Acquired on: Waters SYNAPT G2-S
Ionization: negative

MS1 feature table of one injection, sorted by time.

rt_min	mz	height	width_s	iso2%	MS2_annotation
1.78	165.042	2.7e4	20	-
1.78	263.023	1.2e4	16	-
1.78	264.054	9.5e3	16	-
1.78	197.068	6.6e3	12	-
1.78	315.071	6.4e3	17	-
1.78	202.072	6.2e3	16	-
1.78	191.002	3.7e3	12	-
1.78	286.037	3.3e3	32	-
1.84	227.997	3.0e5	17	-
1.84	197.046	1.9e4	20	-
1.84	177.023	1.5e4	13	-
1.84	215.104	1.3e4	20	-
1.84	148.041	1.2e4	25	-
1.84	293.088	2.2e3	17	-
1.92	274.002	5.2e5	12	-
1.92	233.012	2.3e5	15	-	C8H9O6S-
1.92	206.997	2.1e5	12	-
1.92	295.984	4.1e4	12	-	C9H7NNaO7S-
1.92	153.056	1.3e4	20	-
1.92	161.045	4.6e3	29	-
1.92	266.070	3.4e3	15	-
1.92	276.055	2.0e3	17	-
1.98	195.052	6.6e5	12	-
1.98	218.997	2.9e5	17	-	C7H7O6S-
1.98	194.046	8.0e4	17	-
1.98	278.070	4.7e4	12	-
1.98	303.071	4.7e4	16	-
1.98	249.007	4.2e4	17	-
1.98	377.144	4.0e4	17	-
1.98	137.024	2.9e4	17	-
1.98	232.976	2.7e4	17	-
1.98	262.986	2.3e4	20	-
1.98	139.040	1.7e4	17	-
1.98	309.118	1.6e4	20	-
1.98	124.017	1.0e4	17	-
1.98	277.002	8.0e3	12	-
1.98	153.019	7.5e3	17	-
1.98	329.085	5.3e3	17	-
1.98	264.091	5.2e3	12	-
1.98	189.077	3.9e3	12	-
1.98	258.008	3.1e3	24	-
1.98	131.035	3.0e3	20	-
1.98	183.029	2.9e3	17	-
1.98	366.082	2.9e3	29	-
1.98	231.087	2.7e3	17	-
1.98	333.081	2.6e3	15	-
1.98	355.065	2.6e3	29	-
1.98	291.096	2.4e3	20	-
1.98	288.054	2.2e3	12	-
1.98	358.086	2.1e3	20	-
1.98	387.092	1.9e3	17	-
1.98	325.054	1.8e3	42	-
2.04	324.072	7.0e5	12	-
2.04	246.992	4.4e5	16	-	C8H7O7S-
2.04	230.997	1.3e5	12	-
2.04	343.066	9.8e4	16	-
2.04	167.035	5.8e4	16	-
2.04	261.007	5.0e4	16	-
2.04	274.039	2.6e4	16	-
2.04	175.025	2.4e4	20	-
2.04	193.035	2.3e4	16	-
2.04	113.024	1.8e4	16	-
2.04	363.164	1.4e4	29	-
2.04	227.104	1.3e4	20	-
2.04	147.066	1.2e4	20	-
2.04	327.071	1.2e4	16	-
2.04	160.040	1.0e4	20	-
2.04	179.057	8.6e3	16	-
2.04	415.124	5.4e3	16	-
2.04	282.989	4.6e3	16	-
2.04	389.107	4.1e3	24	-
2.04	284.125	4.0e3	16	-
2.04	401.108	3.8e3	16	-
2.04	292.085	3.7e3	24	-
2.04	245.114	3.2e3	16	-
2.04	234.973	1.8e3	16	-
2.04	103.004	1.7e3	32	-
2.12	204.981	4.3e5	17	-
2.12	305.033	1.8e5	17	-	C11H13O8S-
2.12	361.150	1.0e5	17	-
2.12	303.017	4.8e4	17	-
2.12	125.024	4.6e4	20	-
2.12	375.129	3.6e4	25	-
2.12	224.056	1.4e4	20	-
2.12	150.056	1.4e4	29	-
2.12	337.056	1.3e4	29	-
2.12	229.119	6.7e3	29	-
2.12	293.124	6.0e3	17	-
2.12	417.175	5.9e3	17	-
2.12	288.091	4.5e3	17	-
2.12	399.092	4.3e3	29	-
2.12	162.023	3.3e3	37	-
2.12	187.007	2.7e3	20	-
2.12	301.129	2.5e3	17	-
2.12	163.040	2.1e3	37	-
2.12	348.111	2.0e3	17	-
2.12	419.190	1.9e3	41	-
2.12	180.067	1.9e3	20	-
2.18	188.986	3.5e5	13	-	C6H5O5S-
2.18	300.018	1.3e5	13	-
